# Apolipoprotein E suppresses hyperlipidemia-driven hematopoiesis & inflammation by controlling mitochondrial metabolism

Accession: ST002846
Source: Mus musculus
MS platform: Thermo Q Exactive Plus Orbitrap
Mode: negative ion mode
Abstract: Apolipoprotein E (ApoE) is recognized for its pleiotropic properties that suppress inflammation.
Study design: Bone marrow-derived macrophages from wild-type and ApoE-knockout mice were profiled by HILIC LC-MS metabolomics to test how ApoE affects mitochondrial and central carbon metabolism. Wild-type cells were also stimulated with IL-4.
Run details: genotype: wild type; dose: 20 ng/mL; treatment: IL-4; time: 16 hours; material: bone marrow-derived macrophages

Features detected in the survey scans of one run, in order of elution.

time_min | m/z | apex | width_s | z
8.90 | 187.9911 | 3.0e5 | 8 | -
8.90 | 871.0500 | 2.7e5 | 13 | -
8.90 | 432.0042 | 2.3e5 | 7 | -
8.92 | 185.9943 | 1.1e6 | 10 | -
8.92 | 620.0576 | 1.0e6 | 8 | -
8.92 | 306.0869 | 9.3e5 | 10 | -
8.92 | 124.0114 | 9.3e5 | 13 | -
8.92 | 702.0617 | 6.8e5 | 10 | -
8.92 | 323.0967 | 4.9e5 | 15 | -
8.92 | 304.8271 | 3.6e5 | 31 | -
8.92 | 386.9412 | 1.8e5 | 11 | -
8.95 | 241.0931 | 1.3e6 | 13 | -
8.95 | 304.0714 | 1.2e6 | 10 | -
8.95 | 308.0992 | 1.1e6 | 8 | -
8.95 | 196.0593 | 3.4e5 | 21 | -
8.95 | 784.0660 | 2.1e5 | 8 | -
8.98 | 140.9995 | 1.3e6 | 8 | -
8.98 | 141.0377 | 1.1e6 | 11 | -
8.98 | 305.0381 | 1.0e6 | 173 | -
8.98 | 217.0488 | 9.0e5 | 16 | -
8.98 | 140.2391 | 5.9e5 | 15 | -
8.98 | 253.0931 | 4.0e5 | 13 | -
8.98 | 222.8973 | 3.8e5 | 26 | -
8.98 | 141.3664 | 2.4e5 | 24 | -
8.98 | 294.0941 | 1.4e5 | 23 | -
9.01 | 469.0649 | 7.2e5 | 106 | -
9.01 | 114.0562 | 6.4e5 | 20 | -
9.01 | 141.8009 | 5.4e5 | 26 | -
9.01 | 551.0767 | 4.6e5 | 28 | -
9.01 | 201.1137 | 3.7e5 | 7 | -
9.01 | 222.9300 | 3.6e5 | 28 | -
9.01 | 222.8942 | 3.2e5 | 29 | -
9.01 | 305.1643 | 3.2e5 | 33 | -
9.01 | 124.0404 | 2.1e5 | 16 | -
9.03 | 554.0422 | 4.3e5 | 29 | -
9.03 | 868.0299 | 2.9e5 | 16 | -
9.03 | 140.2521 | 2.2e5 | 21 | -
9.03 | 112.9226 | 2.0e5 | 18 | -
9.03 | 103.0401 | 1.4e5 | 13 | -
9.06 | 343.0632 | 2.1e5 | 15 | -
9.06 | 511.0180 | 1.8e5 | 16 | -
9.06 | 284.2683 | 1.3e5 | 15 | -
9.06 | 79.5637 | 1.2e5 | 10 | -
9.09 | 141.3628 | 5.4e5 | 65 | -
9.09 | 304.8793 | 4.0e5 | 54 | -
9.09 | 140.6744 | 3.9e5 | 36 | -
9.09 | 305.2251 | 3.8e5 | 46 | -
9.09 | 181.0292 | 3.6e5 | 6 | -
9.09 | 91.0302 | 1.8e5 | 23 | -
9.11 | 403.0842 | 1.2e6 | 18 | -
9.11 | 149.0455 | 1.2e6 | 20 | -
9.11 | 261.0592 | 1.0e6 | 18 | -
9.11 | 359.1201 | 3.5e5 | 15 | -
9.11 | 387.3143 | 3.0e5 | 44 | -
9.11 | 223.1125 | 2.9e5 | 39 | -
9.11 | 125.0247 | 2.6e5 | 18 | -
9.11 | 387.2377 | 1.9e5 | 21 | -
9.11 | 92.0257 | 1.5e5 | 11 | -
9.11 | 319.0394 | 1.2e5 | 13 | -
9.14 | 131.0351 | 1.0e6 | 21 | -
9.14 | 87.0091 | 5.5e5 | 23 | -
9.14 | 85.0299 | 3.9e5 | 21 | -
9.14 | 153.0172 | 3.2e5 | 21 | -
9.14 | 97.0265 | 2.2e5 | 37 | -
9.14 | 141.0490 | 2.0e5 | 16 | -
9.17 | 221.0670 | 3.4e5 | 26 | -
9.17 | 718.0511 | 2.4e5 | 42 | -
9.19 | 82.0034 | 5.3e5 | 24 | -
9.19 | 201.0382 | 4.9e5 | 10 | -
9.19 | 144.0247 | 3.5e5 | 171 | -
9.19 | 222.6766 | 2.8e5 | 8 | -
9.19 | 323.0858 | 1.6e5 | 11 | -
9.22 | 757.0498 | 7.2e5 | 34 | -
9.22 | 304.4658 | 5.6e5 | 64 | -
9.22 | 238.0935 | 3.7e5 | 16 | -
9.22 | 162.0493 | 3.6e5 | 18 | -
9.22 | 141.3664 | 3.6e5 | 29 | -
9.22 | 467.9684 | 2.2e5 | 31 | -
9.22 | 118.9769 | 1.9e5 | 11 | -
9.22 | 68.0142 | 1.4e5 | 20 | -
9.25 | 223.0317 | 1.2e6 | 52 | -
9.25 | 469.0579 | 5.5e5 | 98 | -
9.25 | 674.5446 | 5.2e5 | 39 | -
9.25 | 223.0054 | 4.5e5 | 26 | -
9.25 | 386.8214 | 2.8e5 | 49 | -
9.25 | 839.5555 | 2.5e5 | 28 | -
9.25 | 691.1912 | 1.8e5 | 42 | -
9.25 | 445.1872 | 1.7e5 | 13 | -
9.28 | 839.0548 | 7.2e5 | 29 | -
9.28 | 867.5298 | 3.1e5 | 37 | -
9.28 | 745.0216 | 2.5e5 | 23 | -
9.28 | 61.3390 | 2.0e5 | 57 | -
9.30 | 550.9883 | 5.3e5 | 106 | -
9.30 | 222.8947 | 4.5e5 | 59 | -
9.30 | 79.4508 | 4.0e5 | 67 | -
9.30 | 447.9860 | 2.6e5 | 50 | -
9.30 | 141.7885 | 2.2e5 | 46 | -
9.33 | 223.0112 | 8.6e5 | 72 | -
9.33 | 217.0335 | 7.7e5 | 6 | -
9.33 | 209.0796 | 5.2e5 | 6 | -
